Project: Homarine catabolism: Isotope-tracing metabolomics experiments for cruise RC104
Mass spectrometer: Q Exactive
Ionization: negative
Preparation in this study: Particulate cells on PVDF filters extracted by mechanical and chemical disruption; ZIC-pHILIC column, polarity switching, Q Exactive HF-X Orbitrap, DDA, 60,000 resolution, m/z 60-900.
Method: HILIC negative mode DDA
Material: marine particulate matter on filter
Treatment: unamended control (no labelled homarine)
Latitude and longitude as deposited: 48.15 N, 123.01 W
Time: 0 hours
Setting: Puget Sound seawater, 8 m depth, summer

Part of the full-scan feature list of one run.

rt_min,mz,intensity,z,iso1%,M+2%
5.04,149.0459,2.6e4,-,-,-
5.04,173.0822,2.4e4,-,-,-
5.04,119.0602,2.3e4,-,-,-
5.04,127.0501,2.2e4,-,-,-
5.04,121.0395,2.1e4,-,-,-
5.04,90.0084,1.9e4,-,-,-
5.04,172.0620,1.8e4,-,-,-
5.04,76.9866,1.8e4,-,-,-
5.04,177.0771,1.8e4,-,-,-
5.04,74.0234,1.8e4,-,-,-
5.04,198.0780,1.8e4,-,-,-
5.04,189.0773,1.8e4,-,-,-
5.04,116.0242,1.6e4,-,-,-
5.04,175.0616,1.5e4,-,-,-
5.04,146.0349,1.5e4,-,-,-
5.04,123.0187,1.4e4,-,-,-
5.06,61.9980,3.0e4,-,-,-
5.06,215.0821,2.1e4,-,-,-
5.06,61.0022,1.9e4,-,-,-
5.06,103.9976,1.4e4,-,-,-
5.08,211.2788,4.6e4,-,-,-
5.08,107.0489,1.5e4,-,-,-
5.08,215.8369,1.4e4,-,-,-
5.11,150.0662,5.9e4,-,-,-
5.11,148.0506,5.0e4,-,-,-
5.11,108.0190,1.8e4,-,-,-
5.11,112.9843,1.6e4,-,-,-
5.11,94.0285,1.5e4,-,-,-
5.11,101.0343,1.2e4,-,-,-
5.13,61.0164,6.3e4,-,-,-
5.13,61.0257,2.1e4,-,-,-
5.13,212.1239,1.4e4,-,-,-
5.15,93.0000,7.6e4,-,-,-
5.15,212.0185,3.4e4,-,-,-
5.15,117.0908,1.6e4,-,-,-
5.17,129.0181,4.6e4,-,-,-
5.17,211.9118,3.7e4,-,-,-
5.17,61.0360,3.6e4,-,-,-
5.17,167.9516,2.2e4,-,-,-
5.17,294.1789,1.5e4,-,-,-
5.17,265.1571,1.4e4,-,-,-
5.20,141.0003,7.6e4,-,-,-
5.20,63.9912,5.4e4,-,-,-
5.20,212.0238,1.3e4,-,-,-
5.22,252.9298,2.5e4,-,-,-
5.22,163.0754,1.4e4,-,-,-
5.22,212.1109,1.2e4,-,-,-
5.24,62.9841,2.8e4,-,-,-
5.24,243.8990,2.5e4,-,-,-
5.24,236.1244,1.9e4,-,-,-
5.26,73.0282,6.9e4,-,-,-
5.26,197.0422,2.7e4,-,-,-
5.26,231.9428,2.0e4,-,-,-
5.28,121.0282,2.3e4,-,-,-
5.28,159.8858,1.4e4,-,-,-
5.28,131.0702,1.2e4,-,-,-
5.30,211.2791,4.0e4,-,-,-
5.30,61.0031,1.8e4,-,-,-
5.30,215.8369,1.2e4,-,-,-
5.37,95.0237,4.6e4,-,-,-
5.37,163.0616,4.3e4,-,-,-
5.37,134.0712,3.9e4,-,-,-
5.37,114.0184,3.3e4,-,-,-
5.37,172.0619,2.4e4,-,-,-
5.37,135.0664,2.2e4,-,-,-
5.37,113.0343,2.0e4,-,-,-
5.37,61.0249,1.9e4,-,-,-
5.37,273.0761,1.8e4,-,-,-
5.37,189.0773,1.7e4,-,-,-
5.37,133.0395,1.3e4,-,-,-
5.39,136.0505,8.2e4,-,-,-
5.39,148.0505,7.7e4,-,-,-
5.39,61.0168,7.4e4,-,-,-
5.39,134.0348,6.8e4,-,-,-
5.39,124.0504,6.6e4,-,-,-
5.39,121.0507,6.6e4,-,-,-
5.39,111.0551,6.2e4,-,-,-
5.39,133.0508,6.1e4,-,-,-
5.39,131.0351,6.0e4,-,-,-
5.39,110.0347,5.8e4,-,-,-
5.39,150.0662,5.6e4,-,-,-
5.39,118.0398,5.4e4,-,-,-
5.39,68.0129,5.4e4,-,-,-
5.39,96.0554,4.7e4,-,-,-
5.39,65.9972,4.6e4,-,-,-
5.39,147.0665,4.6e4,-,-,-
5.39,138.0661,4.4e4,-,-,-
5.39,122.0347,3.6e4,-,-,-
5.39,108.0190,3.5e4,-,-,-
5.39,97.0394,3.5e4,-,-,-
5.39,108.0554,3.3e4,-,-,-
5.39,101.9796,3.2e4,-,-,-
5.39,198.0779,2.4e4,-,-,-
5.39,135.0552,1.6e4,-,-,-
5.39,84.0190,1.6e4,-,-,-
5.42,162.0662,2.9e4,-,-,-
5.42,66.0084,2.8e4,-,-,-
5.42,144.0556,2.8e4,-,-,-
5.42,61.9839,2.4e4,-,-,-
5.42,146.0348,2.1e4,-,-,-
5.42,116.0241,1.8e4,-,-,-
5.42,67.0288,1.8e4,-,-,-
5.42,186.9576,1.5e4,-,-,-
5.42,119.0602,1.5e4,-,-,-
5.42,297.1527,1.3e4,-,-,-
5.42,103.9189,1.2e4,-,-,-
5.42,127.0501,1.2e4,-,-,-
5.43,71.0125,4.1e4,-,-,-
5.43,320.1460,2.2e4,-,-,-
5.43,96.0078,2.0e4,-,-,-
5.43,74.0234,1.9e4,-,-,-
5.46,61.1149,7.3e4,-,-,-
5.46,123.0187,1.7e4,-,-,-
5.46,61.0132,1.7e4,-,-,-
5.46,94.0285,1.6e4,-,-,-
5.46,112.0503,1.6e4,-,-,-
5.46,212.0258,1.6e4,-,-,-
5.46,251.0315,1.4e4,-,-,-
5.48,355.1872,1.6e4,-,-,-
5.51,212.1324,3.3e4,-,-,-
5.51,228.0694,1.5e4,-,-,-
5.52,207.0658,5.5e4,-,-,-
5.52,474.2853,1.2e4,-,-,-
5.55,212.0173,3.8e4,-,-,-
5.55,121.0282,2.2e4,-,-,-
5.55,236.1243,1.8e4,-,-,-
5.55,158.9553,1.6e4,-,-,-
5.61,148.0505,5.4e4,-,-,-
5.61,133.0507,4.6e4,-,-,-
5.61,61.0031,1.9e4,-,-,-
5.61,292.9227,1.6e4,-,-,-
5.61,61.0257,1.4e4,-,-,-
5.64,105.0445,8.0e4,-,-,-
5.64,120.0555,7.7e4,-,-,-
5.64,121.0507,5.8e4,-,-,-
5.64,131.0351,5.6e4,-,-,-
5.64,136.0505,5.5e4,-,-,-
5.64,118.0398,5.3e4,-,-,-
5.64,130.0399,5.2e4,-,-,-
5.64,171.0667,4.5e4,-,-,-
5.64,163.0616,4.2e4,-,-,-
5.64,157.0510,3.8e4,-,-,-
5.64,159.0666,3.5e4,-,-,-
5.64,61.0363,2.4e4,-,-,-
5.64,177.0773,2.0e4,-,-,-
5.64,119.0602,1.6e4,-,-,-
5.64,149.0458,1.5e4,-,-,-
5.64,337.3303,1.3e4,-,-,-
5.64,212.3619,1.2e4,-,-,-
5.66,92.0241,8.2e4,-,-,-
5.66,82.0285,7.3e4,-,-,-
5.66,110.0347,4.1e4,-,-,-
5.66,207.9444,3.2e4,-,-,-
5.66,110.0428,1.6e4,-,-,-
5.68,273.9168,2.0e4,-,-,-
5.68,132.0191,1.5e4,-,-,-
5.68,211.0664,1.3e4,-,-,-
5.70,211.2791,4.8e4,-,-,-
5.70,212.8741,4.7e4,-,-,-
5.72,77.9683,1.2e4,-,-,-
5.74,61.0042,1.7e4,-,-,-
5.74,61.9918,1.3e4,-,-,-
5.76,61.0167,7.5e4,-,-,-
5.79,138.0661,3.6e4,-,-,-
5.79,74.0234,1.8e4,-,-,-
5.79,133.0395,1.4e4,-,-,-
5.79,135.0551,1.2e4,-,-,-
5.81,88.0391,5.0e4,-,-,-
5.81,152.0376,2.2e4,-,-,-
5.81,212.0263,1.2e4,-,-,-
5.83,141.0003,8.0e4,-,-,-
5.83,212.1234,1.9e4,-,-,-
5.83,128.0341,1.4e4,-,-,-
5.83,94.0285,1.2e4,-,-,-
5.83,123.0188,1.2e4,-,-,-
5.88,61.1149,7.4e4,-,-,-
5.90,133.0508,4.1e4,-,-,-
5.90,189.0773,1.6e4,-,-,-
5.90,246.9294,1.5e4,-,-,-
5.90,133.0589,1.3e4,-,-,-
5.90,297.1526,1.3e4,-,-,-
5.90,156.0557,1.1e4,-,-,-
5.92,171.0666,3.6e4,-,-,-
5.92,171.1381,3.0e4,-,-,-
5.95,236.1244,1.8e4,-,-,-
5.95,160.9533,1.3e4,-,-,-
5.95,160.0142,1.2e4,-,-,-
5.97,91.0387,4.6e4,-,-,-
5.97,212.1309,4.2e4,-,-,-
5.97,212.2363,3.0e4,-,-,-
5.99,76.9900,1.6e4,-,-,-
5.99,117.0908,1.2e4,-,-,-
6.03,61.1150,8.4e4,-,-,-
6.03,211.2794,5.0e4,-,-,-
6.03,131.0351,4.9e4,-,-,-
6.03,157.0509,4.1e4,-,-,-
6.03,198.0780,2.9e4,-,-,-
6.03,146.0712,2.4e4,-,-,-
6.03,190.0726,1.6e4,-,-,-
6.03,121.0395,1.5e4,-,-,-
